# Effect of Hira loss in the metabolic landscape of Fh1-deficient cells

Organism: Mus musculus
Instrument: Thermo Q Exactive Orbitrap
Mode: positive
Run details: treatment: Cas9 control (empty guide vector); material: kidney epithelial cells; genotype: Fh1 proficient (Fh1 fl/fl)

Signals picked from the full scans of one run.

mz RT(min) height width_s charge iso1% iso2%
212.117 0.16 2.7e5 12 - - -
90.091 0.18 2.2e6 7 - - -
98.983 0.22 2.7e5 8 - - -
157.133 0.24 2.6e5 28 - - -
90.091 0.28 2.2e6 47 - - -
212.117 0.30 2.7e5 32 - - -
88.076 0.42 1.4e6 9 - - -
210.197 0.48 3.5e5 59 - - -
79.021 0.54 2.0e6 19 - - -
88.076 0.67 1.6e6 19 - - -
447.159 0.69 2.5e5 64 - - -
657.254 0.77 2.3e5 60 - - -
79.021 0.97 1.9e6 15 - - -
213.094 0.97 8.2e5 52 - - -
88.076 0.99 1.8e6 29 1 5 -
235.080 0.99 4.9e5 60 - - -
405.199 0.99 4.8e5 66 - - -
315.158 1.03 1.1e6 54 - - -
291.101 1.03 4.7e5 11 - - -
424.186 1.03 4.3e5 57 - - -
146.980 1.05 9.1e5 18 - - -
656.251 1.05 7.9e5 64 - - -
79.021 1.09 2.0e6 59 - - -
446.167 1.11 6.1e5 64 - - -
461.138 1.11 3.7e5 62 - - -
218.102 1.11 2.2e5 38 - - -
423.182 1.13 2.4e6 64 - - -
425.177 1.13 2.6e5 32 - - -
120.065 1.15 3.2e5 68 - - -
212.081 1.17 5.6e5 57 - - -
414.259 1.18 3.4e5 22 - - -
486.280 1.18 2.7e5 5 - - -
105.074 1.20 2.7e5 37 - - -
212.087 1.22 1.3e6 18 - - -
365.206 1.22 6.6e5 81 - - -
385.273 1.22 5.8e5 9 - - -
422.184 1.22 4.2e5 14 - - -
506.205 1.22 4.0e5 11 - - -
396.168 1.22 3.3e5 7 - - -
438.178 1.22 3.1e5 8 - - -
280.121 1.22 2.4e5 11 - - -
388.196 1.22 2.4e5 64 - - -
339.289 1.24 2.4e6 6 - - -
838.557 1.24 1.9e6 6 1 40 -
814.557 1.24 9.7e5 6 1 53 -
492.323 1.24 9.5e5 6 - - -
812.542 1.24 9.1e5 6 1 49 -
836.543 1.24 8.9e5 5 1 58 -
840.572 1.24 8.7e5 6 1 51 -
816.573 1.24 8.1e5 5 - - -
311.257 1.24 7.8e5 6 - - -
384.221 1.24 5.5e5 39 - - -
577.519 1.24 5.3e5 5 - - -
337.273 1.24 5.1e5 5 - - -
810.523 1.24 4.7e5 5 - - -
852.557 1.24 4.2e5 6 - - -
862.556 1.24 4.0e5 5 - - -
363.289 1.24 3.9e5 5 - - -
884.543 1.24 3.8e5 6 - - -
864.571 1.24 3.1e5 6 - - -
886.553 1.24 2.3e5 5 - - -
762.528 1.26 1.4e6 6 1 36 56
788.542 1.26 1.3e6 7 1 44 57
880.587 1.26 6.3e5 7 1 64 -
618.400 1.26 5.5e5 7 - - -
878.572 1.26 4.3e5 5 - - -
876.557 1.26 4.3e5 6 1 53 -
674.462 1.28 2.0e6 9 1 50 -
774.541 1.28 1.8e6 10 1 48 -
422.326 1.28 1.8e6 15 - - -
84.508 1.28 1.6e6 5 - - -
776.554 1.28 1.2e6 10 1 51 -
778.573 1.28 1.1e6 19 - - -
464.373 1.28 1.1e6 9 - - -
680.480 1.28 1.1e6 8 1 31 -
81.505 1.28 8.7e5 5 - - -
719.466 1.28 8.6e5 8 2 80 -
81.169 1.28 7.4e5 5 - - -
858.597 1.28 6.7e5 10 - - -
854.570 1.28 6.1e5 8 - - -
738.506 1.28 4.5e5 9 - - -
612.181 1.28 4.4e5 6 - - -
868.640 1.28 4.2e5 16 - - -
663.453 1.28 3.9e5 5 - - -
806.602 1.28 3.6e5 27 - - -
98.070 1.28 3.0e5 8 - - -
87.399 1.30 2.6e6 5 - - -
97.819 1.30 1.4e6 13 - - -
794.568 1.30 1.2e6 8 1 40 -
494.347 1.30 1.1e6 16 - - -
741.479 1.30 9.9e5 7 2 60 -
697.452 1.30 9.6e5 6 2 78 -
84.283 1.30 9.4e5 5 - - -
856.583 1.30 8.5e5 8 1 51 -
860.614 1.30 7.9e5 15 1 87 -
261.149 1.30 7.4e5 7 - - -
792.553 1.30 7.2e5 14 1 56 -
113.132 1.30 7.2e5 7 - - -
830.569 1.30 6.1e5 9 - - -
587.387 1.30 5.9e5 5 - - -
733.486 1.30 5.4e5 7 1 58 -
785.507 1.30 5.3e5 8 - - -
653.927 1.30 5.3e5 10 - - -
425.362 1.30 5.2e5 9 - - -
449.337 1.30 4.9e5 9 - - -
84.060 1.30 4.8e5 7 - - -
654.331 1.30 4.5e5 5 - - -
821.586 1.30 4.2e5 8 - - -
71.086 1.30 3.8e5 8 - - -
764.557 1.32 1.4e6 15 1 55 -
722.510 1.32 1.0e6 12 1 56 -
675.439 1.32 8.5e5 9 2 59 -
740.521 1.32 7.6e5 14 1 57 -
71.085 1.32 7.2e5 14 - - -
631.413 1.32 6.8e5 8 - - -
71.084 1.32 6.1e5 14 - - -
760.511 1.32 5.5e5 21 - - -
763.491 1.32 4.8e5 8 2 100 -
502.317 1.32 3.2e5 7 - - -
790.572 1.34 2.2e6 14 1 56 -
752.556 1.34 2.2e6 14 1 58 -
751.545 1.34 2.1e6 10 - - -
766.536 1.34 2.0e6 13 1 44 -
768.552 1.34 1.9e6 13 1 50 -
798.596 1.34 1.9e6 15 1 43 -
716.522 1.34 1.8e6 13 1 45 -
84.620 1.34 1.6e6 6 - - -
778.536 1.34 1.5e6 12 1 50 -
546.399 1.34 1.4e6 12 1 55 -
419.373 1.34 1.3e6 14 - - -
167.034 1.34 1.1e6 14 - - -
780.589 1.34 1.1e6 17 1 47 -
816.588 1.34 9.5e5 12 1 77 -
634.452 1.34 9.0e5 9 - - -
121.028 1.34 8.4e5 14 - - -
700.572 1.34 7.5e5 10 - - -
822.598 1.34 7.3e5 12 - - -
779.576 1.34 6.2e5 13 - - -
752.521 1.34 6.1e5 8 - - -
84.394 1.34 5.4e5 13 - - -
611.184 1.34 5.0e5 10 - - -
88.288 1.34 4.9e5 7 - - -
90.065 1.34 4.9e5 6 - - -
765.524 1.34 4.3e5 8 - - -
89.953 1.34 4.3e5 9 - - -
89.618 1.34 4.2e5 6 - - -
662.511 1.34 3.9e5 12 - - -
432.369 1.34 3.4e5 8 - - -
88.064 1.34 3.3e5 8 - - -
92.732 1.34 2.3e5 6 - - -
702.507 1.36 2.4e6 13 1 49 -
458.347 1.36 2.3e6 10 1 31 -
770.567 1.36 2.3e6 14 1 49 -
84.396 1.36 2.1e6 15 - - -
414.321 1.36 2.0e6 13 1 24 -
692.557 1.36 2.0e6 16 1 44 -
502.373 1.36 2.0e6 9 1 42 -
804.553 1.36 2.0e6 12 1 50 -
740.558 1.36 2.0e6 14 1 41 -
81.505 1.36 1.8e6 13 - - -
87.510 1.36 1.8e6 16 - - -
81.170 1.36 1.4e6 7 - - -
775.602 1.36 1.4e6 17 - - -
590.426 1.36 1.2e6 12 1 48 -
714.542 1.36 1.2e6 13 1 45 -
726.541 1.36 1.1e6 14 1 51 -
742.536 1.36 1.0e6 13 1 58 -
189.640 1.36 1.0e6 13 - - -
650.898 1.36 9.8e5 12 - - -
183.136 1.36 9.8e5 14 - - -
87.175 1.36 9.6e5 14 - - -
676.490 1.36 9.5e5 12 1 42 -
89.842 1.36 9.2e5 13 - - -
482.405 1.36 8.3e5 14 - - -
78.279 1.36 8.2e5 7 - - -
190.144 1.36 7.6e5 25 - - -
196.648 1.36 7.6e5 17 - - -
184.066 1.36 7.2e5 13 - - -
688.526 1.36 7.2e5 13 1 67 -
86.951 1.36 7.0e5 8 - - -
79.840 1.36 6.7e5 6 - - -
394.293 1.36 6.5e5 17 - - -
738.541 1.36 6.3e5 8 - - -
423.330 1.36 5.8e5 12 - - -
678.477 1.36 5.0e5 10 - - -
526.431 1.36 5.0e5 13 - - -
82.951 1.36 4.6e5 14 - - -
189.891 1.36 4.5e5 13 - - -
392.185 1.36 4.4e5 8 - - -
726.505 1.36 4.4e5 17 - - -
196.899 1.36 4.3e5 10 - - -
688.491 1.36 3.8e5 6 - - -
465.376 1.36 3.6e5 15 - - -
84.731 1.36 2.9e5 14 - - -
570.457 1.36 2.2e5 10 - - -
705.584 1.38 1.8e6 15 1 24 -
796.582 1.38 1.5e6 14 1 51 -
212.091 1.38 1.2e6 6 - - -
672.408 1.38 1.0e6 9 2 56 -
824.613 1.38 8.2e5 15 1 43 -
676.453 1.38 7.7e5 13 - - -
690.506 1.38 7.3e5 12 - - -
664.526 1.38 7.3e5 14 - - -
801.618 1.38 7.1e5 20 - - -
728.557 1.38 6.4e5 20 - - -
438.379 1.38 6.1e5 5 - - -
721.554 1.38 6.0e5 14 - - -
820.582 1.38 5.4e5 16 - - -
716.936 1.38 5.1e5 8 - - -
783.608 1.38 4.8e5 16 - - -
755.575 1.38 4.4e5 12 - - -
714.507 1.38 4.2e5 5 - - -
183.387 1.38 4.2e5 14 - - -
85.398 1.38 4.0e5 10 - - -
807.608 1.38 3.7e5 9 - - -
840.607 1.38 3.2e5 8 - - -
78.391 1.38 2.6e5 9 - - -
800.647 1.38 2.5e5 8 - - -
675.542 1.40 2.1e6 15 1 53 -
359.164 1.40 1.7e6 8 - - -
606.369 1.40 1.5e6 13 2 75 -
584.356 1.40 1.4e6 12 2 71 -
421.259 1.40 6.0e5 10 - - -
464.430 1.40 4.9e5 14 - - -
286.136 1.40 4.5e5 12 - - -
428.300 1.40 4.0e5 10 - - -
328.212 1.40 3.5e5 8 - - -
628.382 1.42 1.4e6 10 2 59 -
650.395 1.42 1.4e6 12 - - -
417.357 1.42 1.2e6 13 - - -
562.343 1.42 1.1e6 14 2 80 -
363.310 1.42 1.1e6 10 - - -
736.431 1.42 9.5e5 8 1 44 -
692.522 1.42 8.8e5 15 1 62 -
518.317 1.42 8.5e5 9 - - -
376.190 1.42 7.9e5 13 - - -
694.420 1.42 7.5e5 14 2 77 -
394.352 1.42 6.4e5 14 - - -
231.159 1.42 6.2e5 9 - - -
782.603 1.42 6.0e5 19 - - -
125.000 1.42 5.6e5 16 - - -
395.242 1.42 5.1e5 8 - - -
729.590 1.42 4.4e5 13 - - -
738.446 1.42 4.4e5 8 - - -
78.503 1.42 4.1e5 8 - - -
443.272 1.42 3.5e5 7 - - -
81.617 1.42 3.0e5 7 - - -
380.337 1.44 1.9e6 13 1 29 -
184.073 1.44 1.7e6 36 - - -
689.558 1.44 1.6e6 13 - - -
267.122 1.44 1.6e6 10 - - -
540.330 1.44 1.5e6 6 2 47 -
800.615 1.44 1.3e6 17 - - -
370.295 1.44 8.1e5 16 - - -
87.397 1.44 7.8e5 19 - - -
413.323 1.44 7.6e5 16 - - -
799.638 1.44 7.2e5 19 - - -
377.233 1.44 7.0e5 7 - - -
323.185 1.44 7.0e5 9 - - -
399.246 1.44 6.9e5 8 - - -
370.331 1.44 6.8e5 10 - - -
78.279 1.44 6.6e5 8 - - -
219.173 1.44 6.4e5 13 - - -
78.174 1.44 5.6e5 14 - - -
780.458 1.44 5.3e5 7 - - -
368.316 1.44 4.6e5 10 - - -
650.438 1.44 4.5e5 8 - - -
648.423 1.44 4.1e5 7 - - -
842.624 1.44 4.0e5 16 - - -
776.607 1.44 3.8e5 18 - - -
82.955 1.44 3.7e5 22 - - -
784.615 1.44 3.6e5 10 - - -
439.339 1.44 3.5e5 12 - - -
324.217 1.44 3.4e5 12 - - -
350.326 1.44 3.4e5 8 - - -
190.395 1.44 2.5e5 14 - - -
431.094 1.46 2.6e6 12 1 33 -
285.133 1.46 2.0e6 10 - - -
692.406 1.46 1.5e6 9 1 37 -
243.183 1.46 1.2e6 12 - - -
81.392 1.46 1.0e6 13 - - -
140.011 1.46 8.4e5 12 - - -
440.281 1.46 7.8e5 8 - - -
255.159 1.46 7.5e5 6 - - -
462.415 1.46 7.0e5 13 - - -
550.386 1.46 6.4e5 9 - - -
209.153 1.46 6.4e5 8 - - -
422.384 1.46 6.3e5 14 - - -
474.291 1.46 5.7e5 9 - - -
259.169 1.46 5.5e5 12 - - -
518.259 1.46 5.5e5 8 - - -
496.304 1.46 5.3e5 8 - - -
480.308 1.46 4.5e5 5 - - -
824.649 1.46 4.4e5 19 - - -
344.315 1.46 4.3e5 13 - - -
300.217 1.46 4.0e5 6 - - -
648.379 1.47 2.0e6 8 1 35 -
155.047 1.47 1.8e6 6 - - -
329.153 1.47 1.5e6 15 - - -
406.352 1.47 1.3e6 15 - - -
98.984 1.47 9.3e5 8 - - -
564.359 1.47 7.6e5 8 - - -
228.196 1.47 5.9e5 13 - - -
816.639 1.47 5.3e5 24 - - -
235.154 1.47 4.9e5 7 - - -
205.086 1.47 4.8e5 12 - - -
546.355 1.47 4.4e5 10 - - -
249.185 1.47 4.3e5 10 - - -
118.065 1.47 4.2e5 17 - - -
652.411 1.47 4.2e5 7 - - -
568.339 1.47 4.1e5 8 - - -
277.179 1.47 4.1e5 8 - - -
177.055 1.47 4.1e5 8 - - -
398.341 1.47 3.4e5 15 - - -
79.952 1.47 2.2e5 13 - - -
207.159 1.49 2.6e6 7 - - -
604.353 1.49 2.5e6 8 1 25 -
560.327 1.49 2.4e6 7 1 23 -
494.324 1.49 2.4e6 9 1 29 -
163.075 1.49 1.5e6 7 - - -
239.128 1.49 1.5e6 8 - - -
520.333 1.49 1.2e6 7 - - -
251.185 1.49 1.1e6 9 - - -
343.169 1.49 7.5e5 13 - - -
288.253 1.49 7.5e5 9 - - -
466.329 1.49 7.1e5 8 - - -
224.185 1.49 7.0e5 7 - - -
316.177 1.49 6.5e5 13 - - -
510.355 1.49 6.3e5 7 - - -
608.385 1.49 6.0e5 9 - - -
544.339 1.49 5.5e5 8 - - -
452.277 1.49 3.8e5 7 - - -
516.301 1.51 2.4e6 7 1 25 -
163.133 1.51 2.0e6 7 - - -
358.222 1.51 1.3e6 12 1 22 -
476.306 1.51 1.2e6 7 - - -
508.376 1.51 1.0e6 9 - - -
158.154 1.51 9.2e5 9 - - -
482.324 1.51 7.2e5 9 - - -
438.297 1.51 5.8e5 8 - - -
434.339 1.51 5.8e5 6 - - -
273.184 1.51 5.1e5 7 - - -
426.357 1.51 4.4e5 7 - - -
388.254 1.53 2.0e6 6 - - -
472.275 1.53 1.8e6 7 - - -
482.360 1.53 1.8e6 8 - - -
432.280 1.53 1.6e6 6 - - -
371.326 1.53 1.0e6 7 - - -
153.091 1.53 1.0e6 7 - - -
480.344 1.53 9.0e5 9 - - -
272.258 1.53 8.8e5 7 - - -
244.191 1.53 7.3e5 7 - - -
145.133 1.53 5.9e5 6 - - -
226.180 1.53 5.6e5 5 - - -
400.342 1.53 4.7e5 6 - - -
399.358 1.53 3.8e5 5 - - -
344.227 1.55 2.6e6 5 - - -
362.326 1.55 2.3e6 12 1 21 -
193.143 1.55 1.9e6 6 - - -
428.249 1.55 1.8e6 5 - - -
257.149 1.55 1.7e6 8 - - -
179.128 1.55 1.4e6 5 - - -
468.308 1.55 1.2e6 6 - - -
384.221 1.55 1.2e6 7 - - -
171.102 1.55 8.4e5 10 - - -
271.165 1.55 5.2e5 7 - - -
372.310 1.55 4.9e5 6 - - -
348.310 1.57 2.6e6 12 1 26 -
165.113 1.57 1.9e6 6 - - -
188.128 1.57 1.1e6 7 - - -
313.175 1.57 9.3e5 8 - - -
244.118 1.57 7.4e5 15 - - -
183.101 1.57 7.3e5 6 - - -
180.102 1.57 7.3e5 10 - - -
226.107 1.57 5.7e5 9 - - -
155.107 1.57 5.5e5 7 - - -
198.112 1.57 5.5e5 8 - - -
288.144 1.57 5.3e5 7 - - -
224.128 1.57 4.5e5 7 - - -
262.143 1.57 4.4e5 12 - - -
217.107 1.57 4.0e5 9 - - -
172.133 1.57 3.7e5 6 - - -
213.112 1.57 3.6e5 7 - - -
185.117 1.57 2.9e5 9 - - -
315.173 1.59 2.3e6 20 - - -
195.123 1.59 2.3e6 5 - - -
422.183 1.59 2.2e6 5 - - -
228.123 1.59 2.1e6 5 - - -
192.069 1.59 1.2e6 3 - - -
380.173 1.59 1.2e6 6 - - -
396.168 1.59 1.1e6 7 - - -
225.134 1.59 1.0e6 5 - - -
345.184 1.59 9.9e5 15 - - -
144.065 1.59 7.9e5 5 - - -
198.124 1.59 7.2e5 7 - - -
199.112 1.59 6.5e5 6 - - -
246.133 1.59 6.3e5 6 - - -
167.086 1.59 6.3e5 8 - - -
172.097 1.59 5.9e5 16 - - -
245.149 1.59 5.5e5 3 - - -
